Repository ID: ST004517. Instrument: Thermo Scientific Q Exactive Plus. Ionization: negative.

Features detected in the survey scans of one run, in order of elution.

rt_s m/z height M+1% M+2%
671 432.2422 3.7e5 20 -
671 493.2239 2.8e5 25 -
671 421.2595 1.2e5 - -
671 467.2645 1.0e5 - -
671 443.1746 1.0e5 35 -
671 556.2191 9.5e4 - -
671 535.1455 3.8e5 29 6
672 423.2752 7.0e5 26 -
672 895.5760 1.2e5 50 -
672 528.2999 9.5e4 27 -
672 499.3277 2.1e5 - -
672 470.2306 9.7e4 - -
672 555.2264 8.1e4 - -
673 485.2213 8.0e4 27 -
674 466.1982 2.8e5 19 -
674 639.3030 1.8e5 - -
674 227.1290 1.4e5 11 -
674 530.3332 7.6e4 31 -
675 418.1983 5.5e5 22 4
675 481.1939 2.2e5 - -
675 454.1751 8.0e4 - -
675 799.4628 2.2e5 51 13
675 538.3209 1.3e5 42 -
676 671.2753 6.7e5 37 9
676 481.3168 2.6e5 29 -
676 379.0435 2.5e5 21 -
676 495.3327 1.2e5 - -
676 429.1952 9.5e4 - -
677 467.2646 1.1e5 - -
677 395.2439 9.5e4 29 -
677 473.2519 4.1e5 30 -
677 811.5598 2.2e5 55 -
677 257.1761 2.0e5 12 -
677 490.2807 1.7e5 43 -
677 468.2592 1.0e5 26 -
677 441.2406 9.9e4 28 31
677 399.1847 9.3e4 - -
678 522.3070 2.8e5 36 -
678 465.3219 1.0e5 30 -
678 603.2826 7.9e4 42 -
678 553.3382 6.5e5 32 -
678 470.2211 3.6e5 25 -
678 471.2058 8.9e4 - -
678 581.2863 7.8e4 37 25
679 392.2290 4.3e5 22 -
679 257.0820 3.0e5 15 -
679 397.2208 2.5e5 18 -
679 572.3256 1.8e5 - -
679 414.2493 1.7e5 19 -
679 495.2962 1.5e5 26 -
679 365.2097 9.6e4 - -
679 313.1657 8.5e4 - -
680 621.2925 3.6e5 37 -
680 607.3044 9.9e4 - -
680 454.2890 8.8e5 - -
680 497.3484 4.1e5 34 -
680 486.0653 3.0e5 26 -
680 432.2423 1.4e5 22 -
680 508.0859 1.3e5 26 -
680 402.1951 1.1e5 32 -
680 809.3979 8.7e4 - -
680 517.2837 8.3e4 - -
680 546.0097 7.8e4 - -
681 469.0750 5.9e5 23 -
681 464.0832 3.4e5 23 -
681 121.0293 2.4e5 - -
681 501.0126 1.8e5 25 -
681 449.2542 1.3e5 28 -
681 486.1037 8.4e4 - -
682 499.3275 6.9e5 34 -
682 485.2213 1.4e5 30 -
682 416.2474 3.0e5 23 -
682 301.2020 1.1e5 - -
682 464.1824 9.8e4 - -
682 323.1536 9.2e4 - -
683 228.1604 1.5e5 15 -
683 363.2176 1.0e5 - -
683 421.1300 8.4e5 22 3
683 359.2075 4.4e5 18 5
683 520.3277 2.3e5 35 -
683 443.2108 1.6e5 23 -
683 484.1255 9.7e4 28 -
683 439.2817 7.6e4 19 -
684 572.3258 4.1e5 35 -
684 513.3428 2.8e5 30 -
684 495.3325 1.6e5 36 -
685 469.2802 7.5e5 26 -
685 423.2750 3.8e5 26 -
685 481.3166 3.2e5 32 -
685 607.3138 1.6e5 38 -
685 527.3225 1.2e5 28 -
685 530.1300 4.6e5 27 6
685 481.0905 3.8e5 24 25
685 513.2886 2.8e5 34 -
685 539.2681 1.3e5 37 -
685 590.0354 8.8e4 33 -
686 483.3327 5.5e5 30 -
686 915.4006 1.7e5 42 -
686 397.1666 1.2e5 18 -
686 264.0924 1.2e5 - -
686 623.3085 8.9e4 38 -
687 445.1138 8.4e5 24 -
687 508.3277 6.9e5 32 7
687 467.2106 4.3e5 26 -
687 345.0978 2.1e5 18 -
687 304.1588 4.5e5 15 -
687 414.2318 1.6e5 26 -
687 257.0820 1.4e5 - -
687 357.0981 1.3e5 - -
687 410.1503 1.1e5 - -
687 239.0925 9.4e4 - -
688 471.2418 1.4e5 - -
688 515.3045 9.4e4 30 -
688 399.2209 7.7e4 - -
688 331.2490 7.6e4 - -
688 228.1605 1.9e5 - -
689 467.2649 2.6e5 28 -
689 416.2478 1.9e5 20 -
690 421.2596 1.1e5 27 -
690 483.2060 2.4e5 24 -
690 569.3338 1.8e5 - -
690 527.3228 1.2e5 - -
690 552.1361 9.1e4 - -
690 384.2392 7.7e4 - -
691 489.1404 3.7e5 26 -
691 440.2769 8.0e4 - -
692 513.3433 5.5e5 30 6
692 498.2896 4.7e5 30 -
692 423.2870 2.5e5 26 -
692 572.3262 2.4e5 32 -
692 497.3121 1.8e5 31 -
692 442.2807 9.5e4 - -
692 395.2438 7.6e4 23 -
693 497.3486 6.6e5 30 -
693 425.2005 4.1e5 24 -
693 464.3016 3.8e5 - -
693 420.2427 1.6e5 - -
693 622.2976 1.6e5 19 -
693 298.1449 1.4e5 - -
694 637.2881 2.3e5 35 8
694 440.2113 1.9e5 24 -
694 448.3069 1.9e5 - -
694 478.3172 1.2e5 - -
694 359.1616 8.5e4 - -
694 480.2788 2.6e5 40 8
694 537.2141 1.9e5 29 -
694 399.2211 1.0e5 - -
695 459.0935 3.6e5 23 -
695 533.1665 3.6e5 27 -
695 452.3018 1.9e5 - -
695 462.3226 8.5e4 - -
696 511.2736 2.9e5 29 -
696 621.2745 2.9e5 40 7
696 287.2229 2.0e5 16 -
696 503.1196 2.0e5 30 -
696 495.3329 1.9e5 31 -
696 715.3911 9.1e4 - -
696 366.1745 1.3e5 - -
697 229.1446 4.7e5 12 -
697 465.3222 3.0e5 31 -
697 479.3014 1.7e5 29 -
697 341.1970 1.3e5 - -
697 301.1559 8.3e5 17 -
697 553.3204 1.3e5 28 -
697 549.1255 8.9e4 - -
698 577.1927 3.2e5 27 -
698 391.1769 1.7e5 23 -
698 561.3181 8.2e4 - -
698 492.2966 4.5e5 34 -
698 427.2159 4.4e5 24 -
698 667.3632 3.5e5 - -
698 470.2756 3.2e5 35 -
698 551.2799 1.7e5 40 -
698 492.2586 8.5e4 - -
698 300.6379 7.7e4 33 -
699 146.9660 9.6e5 - -
699 475.2676 8.1e5 30 -
699 515.3048 4.0e5 31 5
699 442.2809 4.0e5 24 -
699 571.2947 2.3e5 29 -
699 497.2945 2.1e5 - -
699 553.2106 1.9e5 - -
699 443.2567 1.6e5 - -
699 331.2491 1.1e5 19 -
699 468.2426 1.1e5 - -
699 545.2788 9.8e4 - -
699 507.2048 9.5e4 - -
700 513.2892 9.2e5 28 6
700 501.2131 9.2e5 29 -
700 307.1188 3.1e5 - -
700 621.2188 2.8e5 30 -
700 262.1449 2.7e5 17 -
700 547.1456 1.9e5 31 -
700 259.0977 1.3e5 - -
700 405.2646 1.1e5 - -
700 637.1772 9.4e4 - -
701 513.3432 7.6e5 34 6
701 423.2753 6.1e5 25 -
701 621.2932 4.0e5 - -
701 469.2805 8.1e4 - -
